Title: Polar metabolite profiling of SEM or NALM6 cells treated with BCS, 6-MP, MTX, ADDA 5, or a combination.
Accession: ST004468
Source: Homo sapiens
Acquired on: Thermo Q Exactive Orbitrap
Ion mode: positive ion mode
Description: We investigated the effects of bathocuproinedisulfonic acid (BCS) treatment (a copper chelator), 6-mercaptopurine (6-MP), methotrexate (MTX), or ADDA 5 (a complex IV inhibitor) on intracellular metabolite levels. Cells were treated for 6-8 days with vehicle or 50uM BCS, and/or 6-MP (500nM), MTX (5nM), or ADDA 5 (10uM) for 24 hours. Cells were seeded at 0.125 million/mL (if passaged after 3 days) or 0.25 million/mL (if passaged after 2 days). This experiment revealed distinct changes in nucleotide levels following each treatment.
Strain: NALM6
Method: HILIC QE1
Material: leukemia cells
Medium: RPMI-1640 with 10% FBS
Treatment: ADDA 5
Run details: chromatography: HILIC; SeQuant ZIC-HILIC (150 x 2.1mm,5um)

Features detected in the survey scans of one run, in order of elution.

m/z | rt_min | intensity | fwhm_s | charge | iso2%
372.139 | 7.34 | 1.7e5 | 23 | - | -
364.067 | 7.34 | 1.3e5 | 14 | - | -
186.039 | 7.34 | 1.3e5 | 31 | - | -
344.108 | 7.34 | 1.2e5 | 13 | - | -
357.023 | 7.34 | 9.0e4 | 10 | - | -
392.118 | 7.37 | 4.8e5 | 31 | - | -
280.102 | 7.37 | 3.5e5 | 56 | - | -
332.146 | 7.37 | 1.4e5 | 8 | - | -
207.061 | 7.37 | 1.0e5 | 19 | - | -
290.268 | 7.37 | 9.2e4 | 11 | - | -
266.086 | 7.40 | 7.4e5 | 58 | - | -
232.042 | 7.40 | 6.5e5 | 29 | - | -
188.055 | 7.40 | 4.7e5 | 29 | - | -
274.091 | 7.40 | 4.0e5 | 31 | - | -
332.095 | 7.40 | 4.0e5 | 11 | - | -
337.030 | 7.40 | 3.0e5 | 32 | - | -
206.065 | 7.40 | 2.8e5 | 51 | - | -
291.068 | 7.40 | 1.9e5 | 13 | - | -
272.039 | 7.40 | 1.7e5 | 18 | - | -
216.050 | 7.40 | 1.6e5 | 13 | - | -
168.068 | 7.40 | 1.4e5 | 52 | - | -
72.081 | 7.40 | 1.4e5 | 63 | - | -
228.050 | 7.40 | 1.4e5 | 24 | - | -
324.055 | 7.40 | 1.4e5 | 10 | - | -
290.240 | 7.40 | 1.3e5 | 61 | - | -
147.028 | 7.42 | 6.9e5 | 32 | - | -
411.120 | 7.42 | 5.5e5 | 8 | - | -
166.071 | 7.42 | 5.4e5 | 71 | - | -
310.111 | 7.42 | 5.0e5 | 18 | - | -
408.113 | 7.42 | 4.5e5 | 19 | - | -
209.076 | 7.42 | 3.6e5 | 16 | - | -
195.061 | 7.42 | 3.0e5 | 19 | - | -
178.034 | 7.42 | 2.4e5 | 14 | - | -
160.024 | 7.42 | 2.3e5 | 18 | - | -
456.070 | 7.42 | 2.1e5 | 13 | - | -
375.198 | 7.42 | 1.7e5 | 21 | - | -
264.079 | 7.42 | 1.7e5 | 29 | - | -
407.081 | 7.42 | 1.6e5 | 34 | - | -
398.072 | 7.42 | 1.5e5 | 19 | - | -
221.076 | 7.42 | 1.4e5 | 21 | - | -
312.091 | 7.42 | 1.3e5 | 24 | - | -
222.060 | 7.42 | 1.2e5 | 10 | - | -
502.242 | 7.42 | 1.2e5 | 69 | - | -
340.076 | 7.42 | 1.2e5 | 10 | - | -
103.058 | 7.42 | 1.2e5 | 32 | - | -
260.087 | 7.42 | 1.1e5 | 22 | - | -
389.118 | 7.42 | 1.1e5 | 13 | - | -
215.102 | 7.42 | 1.1e5 | 21 | - | -
501.053 | 7.45 | 4.4e5 | 13 | - | -
258.128 | 7.45 | 3.9e5 | 21 | - | -
499.215 | 7.45 | 2.6e5 | 11 | - | -
182.044 | 7.45 | 1.9e5 | 19 | - | -
132.060 | 7.45 | 1.9e5 | 13 | - | -
258.079 | 7.45 | 1.8e5 | 10 | - | -
132.083 | 7.45 | 1.5e5 | 16 | - | -
405.113 | 7.48 | 2.7e5 | 19 | - | -
289.040 | 7.48 | 1.4e5 | 11 | - | -
189.050 | 7.48 | 1.2e5 | 27 | - | -
107.065 | 7.50 | 6.9e5 | 16 | - | -
78.067 | 7.50 | 6.2e5 | 13 | - | -
342.043 | 7.50 | 6.1e5 | 13 | - | -
448.050 | 7.50 | 5.7e5 | 13 | - | -
393.050 | 7.50 | 5.7e5 | 11 | - | -
391.052 | 7.50 | 5.3e5 | 11 | - | -
497.059 | 7.50 | 5.2e5 | 13 | - | -
707.074 | 7.50 | 4.7e5 | 13 | - | -
275.075 | 7.50 | 4.0e5 | 21 | - | -
199.060 | 7.50 | 3.9e5 | 11 | - | -
450.046 | 7.50 | 3.9e5 | 8 | - | -
149.034 | 7.50 | 3.8e5 | 13 | - | -
293.086 | 7.50 | 3.6e5 | 16 | - | -
442.059 | 7.50 | 3.4e5 | 13 | - | -
170.044 | 7.50 | 3.4e5 | 13 | - | -
181.037 | 7.50 | 3.1e5 | 11 | - | -
255.058 | 7.50 | 2.9e5 | 11 | - | -
309.128 | 7.50 | 2.9e5 | 10 | - | -
205.081 | 7.50 | 2.8e5 | 50 | - | -
239.138 | 7.50 | 2.7e5 | 95 | - | -
204.050 | 7.50 | 2.7e5 | 32 | - | -
270.147 | 7.50 | 2.5e5 | 14 | - | -
395.046 | 7.50 | 2.5e5 | 10 | - | -
503.049 | 7.50 | 2.4e5 | 8 | - | -
144.029 | 7.50 | 2.4e5 | 21 | - | -
362.083 | 7.50 | 2.3e5 | 16 | - | -
347.058 | 7.50 | 2.3e5 | 23 | - | -
203.055 | 7.50 | 2.2e5 | 8 | - | -
721.053 | 7.50 | 2.1e5 | 14 | - | -
111.019 | 7.50 | 2.0e5 | 13 | - | -
124.072 | 7.50 | 2.0e5 | 23 | - | -
115.039 | 7.50 | 1.9e5 | 6 | - | -
335.037 | 7.50 | 1.8e5 | 10 | - | -
240.107 | 7.50 | 1.8e5 | 19 | - | -
167.154 | 7.50 | 1.8e5 | 29 | - | -
307.065 | 7.50 | 1.8e5 | 14 | - | -
179.063 | 7.50 | 1.7e5 | 306 | - | -
375.091 | 7.50 | 1.7e5 | 26 | - | -
111.007 | 7.50 | 1.6e5 | 11 | - | -
342.102 | 7.50 | 1.5e5 | 11 | - | -
345.092 | 7.50 | 1.4e5 | 24 | - | -
274.055 | 7.50 | 1.2e5 | 19 | - | -
